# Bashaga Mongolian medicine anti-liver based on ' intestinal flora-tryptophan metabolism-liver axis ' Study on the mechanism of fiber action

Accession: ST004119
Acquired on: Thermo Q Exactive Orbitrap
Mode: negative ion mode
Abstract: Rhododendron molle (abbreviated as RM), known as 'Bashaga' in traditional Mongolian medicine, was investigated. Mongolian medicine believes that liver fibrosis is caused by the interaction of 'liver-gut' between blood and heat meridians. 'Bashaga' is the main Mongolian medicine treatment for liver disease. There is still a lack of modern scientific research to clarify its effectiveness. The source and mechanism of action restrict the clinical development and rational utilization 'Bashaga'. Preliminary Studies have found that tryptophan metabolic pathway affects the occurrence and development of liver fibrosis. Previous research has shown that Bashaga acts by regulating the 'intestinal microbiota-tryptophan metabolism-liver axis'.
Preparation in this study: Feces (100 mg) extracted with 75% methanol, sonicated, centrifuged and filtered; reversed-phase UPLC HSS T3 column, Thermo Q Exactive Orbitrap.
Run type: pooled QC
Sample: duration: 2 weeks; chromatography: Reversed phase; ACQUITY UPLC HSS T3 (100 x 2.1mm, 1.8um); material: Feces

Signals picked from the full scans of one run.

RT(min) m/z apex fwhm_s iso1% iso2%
8.94 595.2369 3.4e5 9 29 28
8.94 218.8759 2.4e5 13 - -
8.94 631.2133 2.2e5 9 - -
8.94 633.2103 1.6e5 9 - -
8.94 582.2337 1.5e5 13 - -
8.94 523.3097 7.1e4 17 - -
8.94 714.4705 5.6e4 39 - -
8.94 605.4786 5.1e4 26 - -
8.97 447.3118 2.0e5 9 - -
8.97 507.3691 1.7e5 32 - -
8.97 336.2544 1.4e5 9 - -
8.97 389.9214 6.3e4 24 - -
8.97 297.7334 6.0e4 15 - -
8.97 246.8949 5.8e4 32 - -
8.97 290.8538 5.7e4 69 - -
8.97 213.9162 4.5e4 17 - -
8.97 102.9313 3.5e4 28 - -
8.97 120.8976 3.3e4 11 - -
9.01 551.3439 6.3e5 11 31 -
9.01 591.3188 4.8e5 13 36 -
9.01 583.4581 3.5e5 7 - -
9.01 431.3166 1.7e5 11 - -
9.01 568.3357 9.9e4 9 - -
9.01 612.3152 7.9e4 11 - -
9.01 667.4215 5.6e4 9 - -
9.01 355.8495 3.7e4 37 - -
9.05 389.2699 4.7e5 9 24 -
9.05 585.3521 3.6e5 9 - -
9.05 538.3236 3.1e5 11 29 -
9.05 257.2121 2.7e5 11 - -
9.05 413.2687 2.3e5 7 - -
9.05 409.2960 2.2e5 9 - -
9.05 488.1555 2.2e5 9 - -
9.05 636.3493 2.1e5 9 34 -
9.05 506.3249 2.0e5 7 - -
9.05 640.2922 1.7e5 7 - -
9.05 490.1524 1.6e5 9 - -
9.05 511.3046 1.6e5 11 - -
9.05 508.3407 1.6e5 9 - -
9.05 405.3015 1.5e5 9 - -
9.05 293.2487 1.4e5 17 - -
9.05 526.1292 1.4e5 9 - -
9.05 558.3334 1.2e5 9 - -
9.05 441.2319 1.1e5 13 - -
9.05 475.3276 1.1e5 11 - -
9.05 531.3756 1.0e5 9 - -
9.05 345.2438 8.8e4 9 - -
9.05 116.9230 6.1e4 71 - -
9.05 228.9044 5.6e4 102 - -
9.05 392.1581 5.3e4 9 - -
9.05 279.1965 4.9e4 13 - -
9.05 439.2850 4.6e4 9 - -
9.05 308.8641 4.5e4 39 - -
9.05 535.3089 3.9e4 9 - -
9.05 187.8499 3.5e4 17 - -
9.08 473.3274 3.8e5 7 - -
9.08 129.9352 1.4e5 45 - -
9.08 235.9257 1.1e5 22 - -
9.08 481.2575 9.4e4 15 - -
9.08 252.9161 6.9e4 11 - -
9.08 560.3293 4.9e4 13 - -
9.08 324.8462 4.6e4 15 - -
9.08 540.8213 4.3e4 43 - -
9.08 249.8488 4.2e4 9 - -
9.08 259.8163 3.5e4 37 - -
9.08 391.9186 3.3e4 13 - -
9.12 401.2700 2.7e5 9 25 -
9.12 215.8680 2.4e5 17 - -
9.12 125.8720 2.3e5 17 - -
9.12 217.8651 1.7e5 17 - -
9.12 537.3202 1.3e5 37 - -
9.12 242.8873 1.3e5 11 - -
9.12 457.3325 1.2e5 11 - -
9.12 225.8969 1.1e5 15 - -
9.12 307.8560 9.8e4 39 - -
9.12 535.4006 8.1e4 88 37 -
9.12 489.3225 7.9e4 11 48 -
9.12 161.8489 7.9e4 17 - -
9.12 259.8777 5.2e4 15 - -
9.12 535.2731 4.1e4 11 - -
9.12 207.9307 4.1e4 28 - -
9.12 219.8622 3.6e4 9 - -
9.12 420.8412 3.6e4 24 - -
9.15 469.3325 4.3e5 13 - -
9.15 325.2749 2.3e5 15 19 -
9.15 507.2340 1.2e5 15 - -
9.15 234.8195 1.2e5 43 - -
9.15 627.4838 7.8e4 19 - -
9.15 701.3753 7.6e4 13 - -
9.15 471.3110 6.0e4 17 - -
9.15 511.2731 5.9e4 15 - -
9.15 441.2631 5.4e4 11 - -
9.15 417.9163 4.8e4 15 - -
9.15 559.3251 3.5e4 11 - -
9.15 185.8649 3.4e4 17 - -
9.19 426.1717 6.1e5 9 - -
9.19 460.0823 6.1e5 6 - -
9.19 443.1739 5.5e5 9 - -
9.19 375.2905 5.5e5 9 - -
9.19 416.1430 4.3e5 6 - -
9.19 468.1139 2.6e5 6 - -
9.19 462.0794 1.9e5 6 - -
9.19 383.3168 1.4e5 26 24 -
9.19 539.1719 8.9e4 13 - -
9.19 559.4004 8.3e4 6 - -
9.19 491.3382 7.1e4 15 - -
9.19 506.3404 4.5e4 24 - -
9.19 404.8463 4.4e4 39 - -
9.19 524.2243 4.4e4 13 - -
9.23 467.3151 2.3e5 13 33 65
9.23 437.3274 1.3e5 13 - -
9.23 313.1114 8.0e4 13 - -
9.26 135.9699 5.5e5 13 - -
9.26 494.3337 4.5e5 6 - -
9.26 132.8991 4.1e5 11 - -
9.26 339.2153 4.0e5 13 - -
9.26 216.8804 3.9e5 11 - -
9.26 371.1531 3.7e5 6 - -
9.26 622.2038 3.6e5 9 26 -
9.26 609.2527 2.9e5 9 34 -
9.26 592.2623 2.9e5 9 34 -
9.26 532.3021 2.7e5 9 - -
9.26 137.8907 2.6e5 11 - -
9.26 118.8985 2.5e5 11 - -
9.26 602.2910 2.4e5 6 - -
9.26 321.2435 1.7e5 11 - -
9.26 120.8955 1.4e5 11 - -
9.26 396.0927 1.4e5 13 - -
9.26 473.3637 1.4e5 24 - -
9.26 564.2398 1.4e5 9 - -
9.26 580.2383 1.0e5 9 - -
9.26 148.9691 9.6e4 11 - -
9.26 148.9178 8.4e4 86 - -
9.26 523.3494 7.6e4 11 - -
9.26 527.3049 7.6e4 11 - -
9.26 587.2311 7.1e4 6 - -
9.26 116.9315 6.9e4 22 - -
9.26 616.2147 6.9e4 6 - -
9.26 573.4155 6.4e4 11 - -
9.26 138.8890 5.8e4 13 - -
9.26 147.9619 5.8e4 6 - -
9.26 492.1091 5.8e4 75 - -
9.26 508.3725 5.0e4 56 - -
9.26 643.4205 4.9e4 19 - -
9.26 145.9300 4.2e4 26 - -
9.26 121.9428 3.9e4 17 - -
9.26 349.2751 3.4e4 11 - -
9.30 466.3314 3.8e5 9 - -
9.30 150.8885 2.9e5 11 - -
9.30 118.9257 2.2e5 104 - -
9.30 589.3028 1.8e5 9 - -
9.30 146.9226 1.7e5 67 - -
9.30 116.9298 1.4e5 11 - -
9.30 338.8590 1.3e5 52 - -
9.30 152.8857 1.2e5 9 - -
9.30 169.8332 6.8e4 11 - -
9.30 541.3198 6.4e4 13 - -
9.30 180.8393 5.2e4 32 - -
9.30 426.1375 3.8e4 15 - -
9.30 154.0362 3.4e4 9 - -
9.33 567.3328 1.7e5 9 44 -
9.33 531.3762 1.6e5 7 - -
9.33 350.2700 1.4e5 7 - -
9.33 605.4423 1.3e5 82 44 -
9.33 463.3434 9.3e4 9 - -
9.33 571.4001 8.9e4 15 - -
9.33 543.3302 6.0e4 9 - -
9.33 637.4675 3.4e4 17 - -
9.33 326.8302 3.3e4 54 - -
9.37 440.1189 6.0e5 7 - -
9.37 594.3776 4.5e5 11 - -
9.37 538.3233 4.4e5 11 27 -
9.37 442.1157 4.1e5 9 22 -
9.37 476.0957 2.9e5 7 - -
9.37 478.0926 2.5e5 7 - -
9.37 336.8587 2.2e5 60 - -
9.37 180.8988 1.8e5 84 - -
9.37 450.1480 1.6e5 9 - -
9.37 511.3054 1.6e5 11 - -
9.37 475.3272 1.5e5 9 - -
9.37 671.3652 1.4e5 7 - -
9.37 564.3382 1.1e5 9 - -
9.37 429.3011 8.1e4 13 - -
9.37 246.8638 5.9e4 15 - -
9.37 474.3670 5.9e4 19 - -
9.37 380.1299 5.6e4 9 - -
9.37 112.9980 4.5e4 22 - -
9.37 523.3648 3.3e4 24 - -
9.40 427.2852 2.6e5 7 - -
9.40 283.2278 2.3e5 11 - -
9.40 459.3117 2.2e5 11 43 -
9.40 621.4007 1.5e5 9 - -
9.40 417.3014 5.4e4 7 - -
9.40 340.8547 4.1e4 30 - -
9.40 569.1820 4.0e4 13 - -
9.40 115.9235 4.0e4 13 - -
9.40 146.0237 3.4e4 13 - -
9.40 215.9933 3.3e4 19 - -
9.44 560.2127 1.1e5 11 - -
9.44 537.2447 6.0e4 17 - -
9.44 481.3535 5.8e4 26 - -
9.44 358.8413 5.0e4 39 - -
9.44 165.8936 4.1e4 11 - -
9.44 324.8461 4.0e4 9 - -
9.44 519.0728 3.9e4 11 - -
9.44 252.9162 3.8e4 13 - -
9.44 535.2727 3.5e4 21 - -
9.44 494.7896 3.5e4 22 - -
9.48 413.3062 4.3e5 9 27 -
9.48 215.8680 2.6e5 15 - -
9.48 173.9253 2.5e5 43 - -
9.48 217.8651 1.5e5 15 - -
9.48 225.8969 1.3e5 13 - -
9.48 447.3481 1.2e5 9 - -
9.48 242.8872 9.6e4 11 - -
9.48 227.8941 5.4e4 9 - -
9.48 159.8591 4.9e4 13 - -
9.48 353.8489 4.3e4 35 - -
9.48 409.3326 4.0e4 19 - -
9.48 417.9165 3.8e4 6 - -
9.48 229.8740 3.5e4 9 - -
9.48 294.8307 3.2e4 13 - -
9.51 356.2808 3.0e5 9 27 -
9.51 153.8676 2.1e5 110 - -
9.51 229.9007 1.5e5 17 - -
9.51 163.8964 1.5e5 17 - -
9.51 219.8449 1.2e5 24 - -
9.51 435.3123 1.0e5 11 31 -
9.51 514.1707 9.6e4 9 - -
9.51 119.9064 8.7e4 15 - -
9.51 490.3304 7.4e4 6 - -
9.51 201.8584 5.6e4 22 - -
9.51 182.8958 4.6e4 73 - -
9.51 425.2832 4.5e4 11 - -
9.51 244.0044 3.6e4 19 - -
9.51 550.1477 3.4e4 9 - -
9.55 433.3323 3.6e5 9 - -
9.55 469.3688 1.6e5 9 - -
9.55 471.3476 1.1e5 13 - -
9.58 427.2828 4.9e5 6 - -
9.58 455.3169 4.8e5 13 - -
9.58 473.2885 4.7e5 6 - -
9.58 719.5098 3.6e5 9 45 -
9.58 397.1686 2.9e5 9 - -
9.58 132.9223 2.6e5 56 - -
9.58 498.3443 2.5e5 15 29 -
9.58 593.3695 2.1e5 9 - -
9.58 452.2784 2.1e5 24 30 -
9.58 471.3259 1.2e5 17 - -
9.58 523.3049 9.3e4 13 - -
9.58 347.2592 7.5e4 9 - -
9.58 496.3287 6.5e4 13 - -
9.58 406.8465 3.4e4 13 - -
9.62 436.1921 5.9e5 9 27 -
9.62 469.1897 5.9e5 6 - -
9.62 495.3096 5.7e5 43 24 -
9.62 452.1877 5.5e5 6 - -
9.62 471.3110 5.1e5 9 28 -
9.62 488.1638 4.2e5 11 - -
9.62 451.2004 3.7e5 6 - -
9.62 518.1049 3.2e5 9 - -
9.62 498.1924 2.7e5 6 31 -
9.62 537.3203 2.6e5 11 - -
9.62 394.8907 1.8e5 73 - -
9.62 482.1273 1.5e5 9 - -
9.62 490.1601 1.3e5 11 - -
9.62 505.1536 1.2e5 11 - -
9.62 431.3168 1.1e5 15 - -
9.62 612.3150 1.1e5 17 - -
9.62 538.1720 1.0e5 13 - -
9.62 451.1801 1.0e5 9 - -
9.62 521.2947 9.4e4 21 42 -
9.62 138.8889 8.1e4 24 - -
9.62 321.0436 6.6e4 11 - -
9.62 178.8393 5.8e4 21 - -
9.62 162.9129 4.0e4 21 - -
9.62 509.3846 3.9e4 15 - -
9.62 330.8996 3.8e4 15 - -
9.66 564.3385 5.4e5 9 31 -
9.66 258.9158 2.0e5 49 - -
9.66 150.8885 1.7e5 41 - -
9.66 444.3113 1.6e5 9 - -
9.66 430.1452 1.5e5 9 - -
9.66 501.3431 1.4e5 9 - -
9.66 382.2963 8.0e4 17 - -
9.66 603.4263 7.0e4 65 - -
9.66 115.9152 4.8e4 45 - -
9.66 428.8709 4.7e4 22 - -
9.66 174.8629 4.4e4 13 - -
9.66 137.0093 4.2e4 21 - -
9.66 561.2809 3.5e4 26 - -
9.69 497.3286 1.6e5 9 - -
9.69 326.9033 1.2e5 110 - -
9.69 472.8336 8.0e4 62 - -
9.69 415.2847 7.9e4 11 - -
9.69 194.9236 7.1e4 80 - -
9.69 565.3600 6.6e4 9 - -
9.69 552.3667 6.5e4 9 - -
9.69 474.8341 5.2e4 28 - -
9.69 615.3143 4.9e4 15 - -
9.69 102.9322 3.6e4 47 - -
9.69 489.3589 3.2e4 37 - -
9.73 555.2780 4.4e5 11 - -
9.73 580.2176 3.9e5 6 - -
9.73 582.2140 2.5e5 6 - -
9.73 190.0139 5.0e4 75 - -
9.73 447.3116 4.8e4 9 - -
9.73 437.3275 4.4e4 11 - -
9.73 331.0252 3.4e4 15 - -
9.76 462.1204 4.3e5 6 29 -
9.76 518.3728 4.1e5 9 - -
9.76 356.2054 3.9e5 11 - -
9.76 528.4018 3.2e5 9 - -
9.76 440.0559 3.1e5 6 - -
9.76 371.1528 3.0e5 11 - -
9.76 438.0589 2.9e5 9 - -
9.76 422.1401 2.4e5 6 - -
9.76 354.1504 2.2e5 11 - -
9.76 393.1376 2.2e5 6 - -
9.76 375.1483 2.0e5 11 - -
9.76 192.9281 1.9e5 86 - -
9.76 461.3272 1.8e5 13 33 -
9.76 459.3484 9.6e4 17 - -
9.76 512.3046 8.9e4 15 - -
9.76 447.3485 8.2e4 6 - -
9.76 464.1510 7.3e4 6 - -
9.76 464.2843 6.0e4 49 - -
9.76 387.2904 3.9e4 15 - -
9.76 536.4036 3.8e4 30 - -
9.76 462.8782 3.8e4 30 - -
9.80 607.4578 4.5e5 13 43 -
9.80 507.2727 1.8e5 24 - -
9.80 535.3484 1.6e5 11 - -
9.80 639.4832 9.5e4 9 - -
9.80 629.4391 7.5e4 21 - -
9.80 152.8855 5.7e4 24 - -
9.80 527.3406 4.5e4 19 - -
9.80 268.7791 3.4e4 41 - -
9.83 514.1112 6.3e5 9 - -
9.83 516.1080 5.9e5 9 - -
9.83 469.3322 5.3e5 9 - -
9.83 609.4730 1.7e5 9 - -
9.83 353.2310 1.1e5 11 - -
9.83 698.3874 7.5e4 24 - -
9.83 163.9126 6.6e4 24 - -
9.83 385.1684 5.0e4 13 - -
9.83 115.9150 4.7e4 13 - -
9.83 340.2855 4.4e4 9 - -
9.83 154.0360 3.9e4 26 - -
9.83 563.2967 3.4e4 37 - -
9.87 473.2910 2.3e5 9 - -
9.87 479.2839 1.3e5 52 29 -
9.87 338.2703 1.3e5 17 - -
9.87 225.8969 7.7e4 24 - -
9.87 191.1070 5.0e4 30 - -
9.91 326.2701 2.7e5 6 - -
9.91 365.2367 2.0e5 17 17 -
9.91 461.3637 6.4e4 11 - -
9.91 519.2783 4.8e4 19 - -
9.91 130.0399 3.8e4 17 - -
9.94 346.1009 5.5e5 9 23 34
9.94 412.1046 2.7e5 11 - -
9.94 473.3636 1.4e5 11 - -
9.94 339.1269 1.0e5 9 - -
9.94 323.2592 9.6e4 7 - -
9.94 257.8191 8.9e4 15 - -
9.94 415.3219 7.6e4 13 - -
9.94 372.1245 7.4e4 13 - -
9.94 390.0405 7.4e4 7 - -
9.94 116.9229 6.8e4 67 - -
9.94 211.9138 4.9e4 19 - -
9.94 554.3825 4.5e4 15 - -
9.94 417.9166 3.3e4 26 - -
9.94 234.8556 3.2e4 22 - -
9.98 499.3099 2.3e5 22 34 -
9.98 509.2885 2.1e5 9 - -
9.98 565.3592 1.4e5 11 36 -
9.98 217.8651 8.1e4 24 - -
9.98 189.8503 4.3e4 45 - -
9.98 368.1296 4.0e4 17 - -
9.98 426.8284 4.0e4 26 - -
10.01 571.2887 6.0e5 28 28 8
10.01 481.2991 3.1e5 22 31 -
10.01 327.2904 1.8e5 11 19 -
10.01 234.8195 1.2e5 22 - -
10.01 715.3904 1.1e5 15 - -
10.01 235.9257 8.6e4 41 - -
10.01 299.2590 7.5e4 9 - -
10.01 275.9059 6.9e4 22 - -
10.01 389.9214 5.8e4 15 - -
10.01 229.9156 5.8e4 32 - -
10.01 228.9045 4.9e4 37 - -
10.01 209.8333 4.3e4 17 - -
10.01 165.8936 4.0e4 11 - -
10.01 246.8638 3.3e4 30 - -
10.05 378.3014 3.8e5 6 - -
10.05 431.3164 1.9e5 17 20 -
10.05 163.8964 1.6e5 13 - -
10.05 155.8646 1.3e5 26 - -
10.05 475.3427 1.2e5 6 - -
